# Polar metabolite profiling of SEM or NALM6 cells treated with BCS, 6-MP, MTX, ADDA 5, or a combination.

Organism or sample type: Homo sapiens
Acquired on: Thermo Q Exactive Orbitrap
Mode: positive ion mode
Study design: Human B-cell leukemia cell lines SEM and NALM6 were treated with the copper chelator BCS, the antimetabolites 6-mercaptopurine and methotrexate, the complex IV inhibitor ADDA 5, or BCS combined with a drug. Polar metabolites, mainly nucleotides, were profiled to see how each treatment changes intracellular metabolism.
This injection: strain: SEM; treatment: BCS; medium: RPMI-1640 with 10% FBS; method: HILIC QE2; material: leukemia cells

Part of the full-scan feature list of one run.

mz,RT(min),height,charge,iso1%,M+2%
296.926,18.23,1.6e5,-,-,-
202.922,18.25,1.4e5,-,-,-
164.921,18.28,6.2e5,-,-,-
144.928,18.28,3.5e5,-,-,-
186.944,18.28,3.3e5,-,-,-
164.930,18.30,1.9e5,-,-,-
218.949,18.30,8.6e4,-,-,-
204.913,18.33,3.0e5,-,-,-
292.908,18.33,2.4e5,1,13,-
226.936,18.33,2.3e5,1,14,-
270.884,18.33,1.9e5,-,-,-
186.912,18.33,1.4e5,-,-,-
268.893,18.33,1.0e5,-,-,-
250.891,18.33,1.0e5,-,-,-
308.885,18.33,8.9e4,-,-,-
310.877,18.36,2.7e5,-,-,-
358.880,18.36,1.8e5,-,-,-
376.848,18.36,1.8e5,-,-,-
464.844,18.36,1.5e5,-,-,-
416.841,18.36,1.3e5,-,-,-
398.872,18.36,1.2e5,-,-,-
290.884,18.36,1.2e5,-,-,-
570.809,18.38,9.2e4,-,-,-
129.139,18.48,4.6e5,-,-,-
111.092,18.48,9.8e4,-,-,-
290.240,18.51,1.2e5,-,-,-
119.086,18.56,4.7e5,-,-,-
180.964,18.56,1.7e5,-,-,-
84.963,18.58,3.2e5,-,-,-
400.837,18.60,2.2e5,-,-,-
163.133,18.60,1.8e5,-,-,-
147.169,18.60,1.5e5,-,-,-
329.004,18.60,1.4e5,-,-,-
297.921,18.63,2.4e5,-,-,-
226.904,18.63,2.2e5,-,-,-
112.112,18.63,1.7e5,-,-,-
655.330,18.63,1.6e5,-,-,-
795.736,18.63,1.3e5,-,-,-
102.091,18.63,1.0e5,-,-,-
762.763,18.65,4.0e5,-,-,-
425.286,18.65,2.5e5,-,-,-
75.200,18.65,1.9e5,-,-,-
137.071,18.65,1.3e5,-,-,-
202.922,18.65,1.2e5,-,-,-
292.876,18.68,9.2e5,-,-,-
659.776,18.68,6.6e5,-,-,-
234.927,18.68,6.5e5,-,-,-
128.963,18.68,6.5e5,-,-,-
340.860,18.68,6.3e5,-,-,-
319.903,18.68,4.7e5,-,-,-
413.265,18.68,4.4e5,-,-,-
487.868,18.68,4.3e5,-,-,-
907.276,18.68,3.5e5,2,106,-
972.719,18.68,2.5e5,-,-,-
72.757,18.68,2.2e5,-,-,-
824.798,18.68,2.0e5,-,-,-
163.112,18.68,1.7e5,-,-,-
113.107,18.68,1.7e5,-,-,-
234.905,18.70,9.7e5,-,-,-
274.922,18.70,8.2e5,-,-,-
332.868,18.70,7.1e5,-,-,-
709.781,18.70,4.9e5,-,-,-
979.766,18.70,4.2e5,-,-,-
824.764,18.70,4.0e5,-,-,-
114.091,18.70,3.7e5,-,-,-
551.340,18.70,3.0e5,-,-,-
311.218,18.70,2.7e5,-,-,-
943.681,18.70,2.5e5,-,-,-
234.077,18.70,2.4e5,-,-,-
898.256,18.70,1.9e5,-,-,-
209.972,18.70,1.7e5,-,-,-
89.060,18.70,1.3e5,-,-,-
749.800,18.73,1.0e6,-,-,-
811.801,18.73,8.7e5,-,-,-
932.702,18.73,7.1e5,-,-,-
910.722,18.73,7.1e5,-,-,-
128.914,18.73,6.8e5,-,-,-
316.920,18.73,5.7e5,-,-,-
625.801,18.73,5.3e5,-,-,-
888.738,18.73,4.0e5,1,59,-
793.763,18.73,3.9e5,-,-,-
169.980,18.73,3.9e5,-,-,-
699.767,18.73,3.7e5,-,-,-
761.794,18.73,3.6e5,-,-,-
700.766,18.73,3.4e5,-,-,-
677.311,18.73,3.4e5,2,121,-
559.855,18.73,3.4e5,-,-,-
320.904,18.73,3.4e5,-,-,-
835.755,18.73,2.9e5,-,-,-
708.311,18.73,2.8e5,-,-,-
624.329,18.73,2.7e5,-,-,-
465.885,18.73,2.4e5,-,-,-
562.329,18.73,2.3e5,-,-,-
72.081,18.73,2.0e5,-,-,-
186.912,18.73,1.5e5,-,-,-
718.801,18.75,1.0e6,-,-,-
917.766,18.75,8.3e5,1,22,-
572.804,18.75,7.9e5,-,-,-
886.763,18.75,7.3e5,-,-,-
897.756,18.75,6.5e5,-,-,-
